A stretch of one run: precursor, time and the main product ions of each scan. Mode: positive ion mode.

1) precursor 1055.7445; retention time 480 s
mass_to_charge = 149.025 intensity = 57
mass_to_charge = 393.298 intensity = 586
mass_to_charge = 394.301 intensity = 133
mass_to_charge = 685.435 intensity = 999
mass_to_charge = 686.439 intensity = 444
mass_to_charge = 687.441 intensity = 109

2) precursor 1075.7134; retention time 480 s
mass_to_charge = 301.139 intensity = 63
mass_to_charge = 413.267 intensity = 333
mass_to_charge = 414.268 intensity = 161
mass_to_charge = 414.410 intensity = 24
mass_to_charge = 415.274 intensity = 22
mass_to_charge = 685.434 intensity = 999
mass_to_charge = 686.437 intensity = 548
mass_to_charge = 687.438 intensity = 167
mass_to_charge = 688.434 intensity = 30

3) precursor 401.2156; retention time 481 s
mass_to_charge = 191.145 intensity = 326
mass_to_charge = 192.145 intensity = 360
mass_to_charge = 262.045 intensity = 560
mass_to_charge = 264.035 intensity = 276
mass_to_charge = 274.264 intensity = 347
mass_to_charge = 278.079 intensity = 999
mass_to_charge = 288.089 intensity = 255
mass_to_charge = 291.078 intensity = 276
mass_to_charge = 324.652 intensity = 360
mass_to_charge = 325.134 intensity = 418
mass_to_charge = 345.660 intensity = 280
mass_to_charge = 353.177 intensity = 255
mass_to_charge = 354.176 intensity = 318
mass_to_charge = 354.664 intensity = 268

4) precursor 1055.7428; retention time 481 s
mass_to_charge = 149.025 intensity = 140
mass_to_charge = 309.197 intensity = 63
mass_to_charge = 393.191 intensity = 90
mass_to_charge = 393.295 intensity = 700
mass_to_charge = 394.303 intensity = 165
mass_to_charge = 395.167 intensity = 79
mass_to_charge = 395.311 intensity = 70
mass_to_charge = 398.359 intensity = 63
mass_to_charge = 495.266 intensity = 78
mass_to_charge = 608.384 intensity = 87
mass_to_charge = 685.434 intensity = 999
mass_to_charge = 686.442 intensity = 653
mass_to_charge = 687.433 intensity = 106
mass_to_charge = 703.442 intensity = 67

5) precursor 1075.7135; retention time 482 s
mass_to_charge = 301.138 intensity = 109
mass_to_charge = 341.019 intensity = 99
mass_to_charge = 355.065 intensity = 92
mass_to_charge = 411.307 intensity = 192
mass_to_charge = 413.263 intensity = 290
mass_to_charge = 414.276 intensity = 113
mass_to_charge = 415.303 intensity = 95
mass_to_charge = 415.310 intensity = 137
mass_to_charge = 416.250 intensity = 72
mass_to_charge = 418.317 intensity = 123
mass_to_charge = 685.431 intensity = 999
mass_to_charge = 686.440 intensity = 505
mass_to_charge = 687.443 intensity = 189
mass_to_charge = 961.632 intensity = 99

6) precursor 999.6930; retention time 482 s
mass_to_charge = 157.101 intensity = 207
mass_to_charge = 177.163 intensity = 250
mass_to_charge = 334.171 intensity = 222
mass_to_charge = 336.209 intensity = 235
mass_to_charge = 338.338 intensity = 225
mass_to_charge = 465.337 intensity = 457
mass_to_charge = 495.264 intensity = 999
mass_to_charge = 525.352 intensity = 719
mass_to_charge = 526.361 intensity = 250
mass_to_charge = 551.328 intensity = 436
mass_to_charge = 607.388 intensity = 515
mass_to_charge = 608.395 intensity = 474
mass_to_charge = 663.450 intensity = 530
mass_to_charge = 664.447 intensity = 265

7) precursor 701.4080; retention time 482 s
mass_to_charge = 103.073 intensity = 850
mass_to_charge = 114.105 intensity = 820
mass_to_charge = 147.080 intensity = 701
mass_to_charge = 207.024 intensity = 716
mass_to_charge = 209.004 intensity = 745
mass_to_charge = 554.891 intensity = 790
mass_to_charge = 629.360 intensity = 760
mass_to_charge = 645.362 intensity = 999
mass_to_charge = 671.449 intensity = 790
mass_to_charge = 682.411 intensity = 731
mass_to_charge = 685.443 intensity = 984
mass_to_charge = 692.430 intensity = 775
mass_to_charge = 693.455 intensity = 775
mass_to_charge = 698.453 intensity = 760

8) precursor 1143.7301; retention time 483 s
mass_to_charge = 481.282 intensity = 241
mass_to_charge = 482.285 intensity = 95
mass_to_charge = 685.435 intensity = 999
mass_to_charge = 686.438 intensity = 541
mass_to_charge = 687.442 intensity = 115

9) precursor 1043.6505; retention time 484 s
mass_to_charge = 380.300 intensity = 201
mass_to_charge = 383.284 intensity = 271
mass_to_charge = 386.340 intensity = 370
mass_to_charge = 592.380 intensity = 220
mass_to_charge = 647.426 intensity = 432
mass_to_charge = 648.436 intensity = 223
mass_to_charge = 685.437 intensity = 258
mass_to_charge = 691.409 intensity = 999
mass_to_charge = 691.915 intensity = 741
mass_to_charge = 692.416 intensity = 381
mass_to_charge = 692.918 intensity = 449
mass_to_charge = 693.410 intensity = 220
mass_to_charge = 704.343 intensity = 295
mass_to_charge = 720.378 intensity = 360

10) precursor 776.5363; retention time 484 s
mass_to_charge = 109.080 intensity = 276
mass_to_charge = 113.062 intensity = 266
mass_to_charge = 320.209 intensity = 266
mass_to_charge = 383.139 intensity = 447
mass_to_charge = 439.205 intensity = 331
mass_to_charge = 441.212 intensity = 271
mass_to_charge = 444.300 intensity = 251
mass_to_charge = 495.266 intensity = 447
mass_to_charge = 496.258 intensity = 397
mass_to_charge = 551.328 intensity = 999
mass_to_charge = 552.331 intensity = 321
mass_to_charge = 607.401 intensity = 361
mass_to_charge = 608.406 intensity = 467
mass_to_charge = 663.478 intensity = 427

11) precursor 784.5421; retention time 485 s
mass_to_charge = 107.073 intensity = 106
mass_to_charge = 115.982 intensity = 41
mass_to_charge = 122.097 intensity = 999
mass_to_charge = 123.095 intensity = 244
mass_to_charge = 124.090 intensity = 117
mass_to_charge = 330.272 intensity = 39
mass_to_charge = 383.145 intensity = 77
mass_to_charge = 439.203 intensity = 82
mass_to_charge = 440.206 intensity = 50
mass_to_charge = 495.262 intensity = 175
mass_to_charge = 497.271 intensity = 46
mass_to_charge = 551.328 intensity = 126
mass_to_charge = 607.385 intensity = 97
mass_to_charge = 608.396 intensity = 57

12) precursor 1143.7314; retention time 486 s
mass_to_charge = 481.284 intensity = 258
mass_to_charge = 482.287 intensity = 80
mass_to_charge = 685.435 intensity = 999
mass_to_charge = 686.439 intensity = 450
mass_to_charge = 687.438 intensity = 92

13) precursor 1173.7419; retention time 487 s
mass_to_charge = 495.263 intensity = 21
mass_to_charge = 508.340 intensity = 22
mass_to_charge = 511.293 intensity = 482
mass_to_charge = 512.300 intensity = 184
mass_to_charge = 513.298 intensity = 61
mass_to_charge = 663.462 intensity = 20
mass_to_charge = 685.257 intensity = 21
mass_to_charge = 685.436 intensity = 999
mass_to_charge = 686.436 intensity = 347
mass_to_charge = 687.442 intensity = 112

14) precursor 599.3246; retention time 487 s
mass_to_charge = 108.081 intensity = 144
mass_to_charge = 140.084 intensity = 75
mass_to_charge = 195.013 intensity = 78
mass_to_charge = 200.110 intensity = 65
mass_to_charge = 275.105 intensity = 78
mass_to_charge = 281.073 intensity = 70
mass_to_charge = 355.103 intensity = 67
mass_to_charge = 360.656 intensity = 67
mass_to_charge = 377.185 intensity = 65
mass_to_charge = 439.886 intensity = 75
mass_to_charge = 505.279 intensity = 96
mass_to_charge = 557.417 intensity = 75
mass_to_charge = 596.396 intensity = 67
mass_to_charge = 599.324 intensity = 999

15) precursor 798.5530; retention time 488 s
mass_to_charge = 114.052 intensity = 77
mass_to_charge = 122.083 intensity = 74
mass_to_charge = 133.083 intensity = 70
mass_to_charge = 134.097 intensity = 90
mass_to_charge = 136.112 intensity = 999
mass_to_charge = 137.109 intensity = 248
mass_to_charge = 439.205 intensity = 82
mass_to_charge = 495.272 intensity = 107
mass_to_charge = 551.322 intensity = 124
mass_to_charge = 607.400 intensity = 81
mass_to_charge = 669.954 intensity = 88
mass_to_charge = 685.429 intensity = 74
mass_to_charge = 780.629 intensity = 68
mass_to_charge = 796.542 intensity = 81

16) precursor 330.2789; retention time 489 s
mass_to_charge = 173.218 intensity = 73
mass_to_charge = 174.109 intensity = 67
mass_to_charge = 194.990 intensity = 59
mass_to_charge = 216.137 intensity = 69
mass_to_charge = 237.871 intensity = 59
mass_to_charge = 237.942 intensity = 74
mass_to_charge = 260.167 intensity = 61
mass_to_charge = 261.225 intensity = 64
mass_to_charge = 300.236 intensity = 86
mass_to_charge = 301.239 intensity = 67
mass_to_charge = 314.247 intensity = 792
mass_to_charge = 314.349 intensity = 59
mass_to_charge = 315.253 intensity = 232
mass_to_charge = 330.278 intensity = 999

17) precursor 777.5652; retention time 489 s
mass_to_charge = 113.076 intensity = 110
mass_to_charge = 114.095 intensity = 148
mass_to_charge = 338.920 intensity = 127
mass_to_charge = 383.147 intensity = 152
mass_to_charge = 439.210 intensity = 180
mass_to_charge = 495.260 intensity = 321
mass_to_charge = 496.267 intensity = 131
mass_to_charge = 551.334 intensity = 213
mass_to_charge = 552.332 intensity = 122
mass_to_charge = 607.395 intensity = 189
mass_to_charge = 608.383 intensity = 112
mass_to_charge = 609.388 intensity = 138
mass_to_charge = 663.449 intensity = 171
mass_to_charge = 777.570 intensity = 999

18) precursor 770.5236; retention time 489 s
mass_to_charge = 104.992 intensity = 76
mass_to_charge = 108.082 intensity = 999
mass_to_charge = 109.075 intensity = 284
mass_to_charge = 229.007 intensity = 92
mass_to_charge = 274.165 intensity = 94
mass_to_charge = 374.360 intensity = 75
mass_to_charge = 383.136 intensity = 75
mass_to_charge = 439.206 intensity = 125
mass_to_charge = 495.264 intensity = 113
mass_to_charge = 496.282 intensity = 75
mass_to_charge = 607.381 intensity = 101
mass_to_charge = 685.426 intensity = 111
mass_to_charge = 686.435 intensity = 196
mass_to_charge = 766.536 intensity = 78

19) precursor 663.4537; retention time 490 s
mass_to_charge = 251.048 intensity = 61
mass_to_charge = 327.077 intensity = 284
mass_to_charge = 383.142 intensity = 429
mass_to_charge = 384.145 intensity = 97
mass_to_charge = 439.202 intensity = 475
mass_to_charge = 440.205 intensity = 169
mass_to_charge = 495.265 intensity = 999
mass_to_charge = 496.264 intensity = 280
mass_to_charge = 497.273 intensity = 61
mass_to_charge = 551.328 intensity = 579
mass_to_charge = 552.331 intensity = 180
mass_to_charge = 553.336 intensity = 50
mass_to_charge = 607.389 intensity = 147
mass_to_charge = 608.396 intensity = 96

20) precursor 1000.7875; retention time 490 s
mass_to_charge = 383.143 intensity = 53
mass_to_charge = 439.202 intensity = 242
mass_to_charge = 440.205 intensity = 72
mass_to_charge = 495.266 intensity = 999
mass_to_charge = 496.270 intensity = 292
mass_to_charge = 497.272 intensity = 66
mass_to_charge = 551.328 intensity = 775
mass_to_charge = 552.332 intensity = 264
mass_to_charge = 553.335 intensity = 52
mass_to_charge = 607.391 intensity = 650
mass_to_charge = 608.392 intensity = 265
mass_to_charge = 609.400 intensity = 84
mass_to_charge = 663.453 intensity = 618
mass_to_charge = 664.455 intensity = 284

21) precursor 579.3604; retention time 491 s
mass_to_charge = 111.958 intensity = 177
mass_to_charge = 177.087 intensity = 173
mass_to_charge = 205.112 intensity = 173
mass_to_charge = 337.095 intensity = 489
mass_to_charge = 371.172 intensity = 197
mass_to_charge = 393.159 intensity = 999
mass_to_charge = 394.172 intensity = 292
mass_to_charge = 449.221 intensity = 595
mass_to_charge = 450.224 intensity = 425
mass_to_charge = 505.287 intensity = 476
mass_to_charge = 506.294 intensity = 255
mass_to_charge = 539.433 intensity = 269
mass_to_charge = 576.342 intensity = 187
mass_to_charge = 577.418 intensity = 214

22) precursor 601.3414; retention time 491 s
mass_to_charge = 116.104 intensity = 40
mass_to_charge = 158.972 intensity = 42
mass_to_charge = 198.988 intensity = 42
mass_to_charge = 222.910 intensity = 47
mass_to_charge = 397.298 intensity = 42
mass_to_charge = 433.248 intensity = 39
mass_to_charge = 442.314 intensity = 39
mass_to_charge = 450.054 intensity = 44
mass_to_charge = 487.396 intensity = 53
mass_to_charge = 550.143 intensity = 41
mass_to_charge = 586.285 intensity = 51
mass_to_charge = 598.398 intensity = 53
mass_to_charge = 599.325 intensity = 80
mass_to_charge = 601.340 intensity = 999

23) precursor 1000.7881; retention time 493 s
mass_to_charge = 383.136 intensity = 51
mass_to_charge = 439.202 intensity = 209
mass_to_charge = 440.206 intensity = 86
mass_to_charge = 495.265 intensity = 999
mass_to_charge = 496.266 intensity = 284
mass_to_charge = 497.265 intensity = 122
mass_to_charge = 551.330 intensity = 596
mass_to_charge = 552.332 intensity = 174
mass_to_charge = 553.334 intensity = 62
mass_to_charge = 607.389 intensity = 560
mass_to_charge = 608.392 intensity = 296
mass_to_charge = 609.395 intensity = 65
mass_to_charge = 663.451 intensity = 595
mass_to_charge = 664.454 intensity = 237

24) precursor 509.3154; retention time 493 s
mass_to_charge = 96.093 intensity = 80
mass_to_charge = 107.969 intensity = 84
mass_to_charge = 123.114 intensity = 75
mass_to_charge = 163.137 intensity = 83
mass_to_charge = 243.118 intensity = 75
mass_to_charge = 251.070 intensity = 72
mass_to_charge = 343.216 intensity = 87
mass_to_charge = 362.055 intensity = 71
mass_to_charge = 365.251 intensity = 74
mass_to_charge = 469.341 intensity = 96
mass_to_charge = 469.763 intensity = 72
mass_to_charge = 507.325 intensity = 122
mass_to_charge = 507.363 intensity = 152
mass_to_charge = 509.318 intensity = 999

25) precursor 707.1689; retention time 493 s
mass_to_charge = 147.058 intensity = 102
mass_to_charge = 225.044 intensity = 102
mass_to_charge = 249.182 intensity = 123
mass_to_charge = 267.999 intensity = 125
mass_to_charge = 282.057 intensity = 100
mass_to_charge = 299.065 intensity = 114
mass_to_charge = 320.872 intensity = 103
mass_to_charge = 355.072 intensity = 102
mass_to_charge = 356.062 intensity = 132
mass_to_charge = 360.055 intensity = 103
mass_to_charge = 362.010 intensity = 98
mass_to_charge = 551.342 intensity = 142
mass_to_charge = 705.459 intensity = 110
mass_to_charge = 707.163 intensity = 999

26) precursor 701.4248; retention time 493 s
mass_to_charge = 207.032 intensity = 322
mass_to_charge = 208.036 intensity = 289
mass_to_charge = 223.061 intensity = 300
mass_to_charge = 225.043 intensity = 440
mass_to_charge = 266.999 intensity = 352
mass_to_charge = 281.052 intensity = 282
mass_to_charge = 286.011 intensity = 317
mass_to_charge = 299.058 intensity = 282
mass_to_charge = 341.016 intensity = 264
mass_to_charge = 355.073 intensity = 999
mass_to_charge = 356.068 intensity = 287
mass_to_charge = 359.027 intensity = 216
mass_to_charge = 371.097 intensity = 292
mass_to_charge = 701.429 intensity = 330

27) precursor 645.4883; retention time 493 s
mass_to_charge = 45.916 intensity = 73
mass_to_charge = 121.013 intensity = 64
mass_to_charge = 137.012 intensity = 70
mass_to_charge = 159.100 intensity = 79
mass_to_charge = 226.955 intensity = 151
mass_to_charge = 283.028 intensity = 64
mass_to_charge = 391.307 intensity = 63
mass_to_charge = 504.214 intensity = 74
mass_to_charge = 559.476 intensity = 67
mass_to_charge = 589.297 intensity = 64
mass_to_charge = 597.368 intensity = 64
mass_to_charge = 642.434 intensity = 87
mass_to_charge = 642.490 intensity = 80
mass_to_charge = 645.490 intensity = 999

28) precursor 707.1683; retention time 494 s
mass_to_charge = 207.033 intensity = 107
mass_to_charge = 223.065 intensity = 109
mass_to_charge = 224.061 intensity = 74
mass_to_charge = 267.002 intensity = 61
mass_to_charge = 270.984 intensity = 79
mass_to_charge = 283.050 intensity = 56
mass_to_charge = 285.012 intensity = 62
mass_to_charge = 299.058 intensity = 55
mass_to_charge = 356.076 intensity = 57
mass_to_charge = 357.068 intensity = 156
mass_to_charge = 358.068 intensity = 108
mass_to_charge = 359.030 intensity = 54
mass_to_charge = 705.464 intensity = 87
mass_to_charge = 707.164 intensity = 999

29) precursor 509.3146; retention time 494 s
mass_to_charge = 128.063 intensity = 210
mass_to_charge = 129.990 intensity = 203
mass_to_charge = 157.100 intensity = 195
mass_to_charge = 159.115 intensity = 176
mass_to_charge = 171.063 intensity = 195
mass_to_charge = 196.084 intensity = 218
mass_to_charge = 287.170 intensity = 207
mass_to_charge = 322.124 intensity = 199
mass_to_charge = 336.809 intensity = 184
mass_to_charge = 337.100 intensity = 176
mass_to_charge = 493.395 intensity = 188
mass_to_charge = 506.339 intensity = 180
mass_to_charge = 507.334 intensity = 280
mass_to_charge = 509.315 intensity = 999

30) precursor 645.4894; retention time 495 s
mass_to_charge = 105.073 intensity = 111
mass_to_charge = 121.014 intensity = 130
mass_to_charge = 165.093 intensity = 140
mass_to_charge = 191.143 intensity = 118
mass_to_charge = 237.138 intensity = 123
mass_to_charge = 283.269 intensity = 145
mass_to_charge = 412.196 intensity = 116
mass_to_charge = 480.544 intensity = 116
mass_to_charge = 582.330 intensity = 135
mass_to_charge = 591.380 intensity = 186
mass_to_charge = 611.385 intensity = 121
mass_to_charge = 643.411 intensity = 116
mass_to_charge = 643.573 intensity = 118
mass_to_charge = 645.486 intensity = 999

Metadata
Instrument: maXis
Extract: methanol
Dose: 10 µM
Run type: standard
Dataset: NIH Pharmacologically Active Library
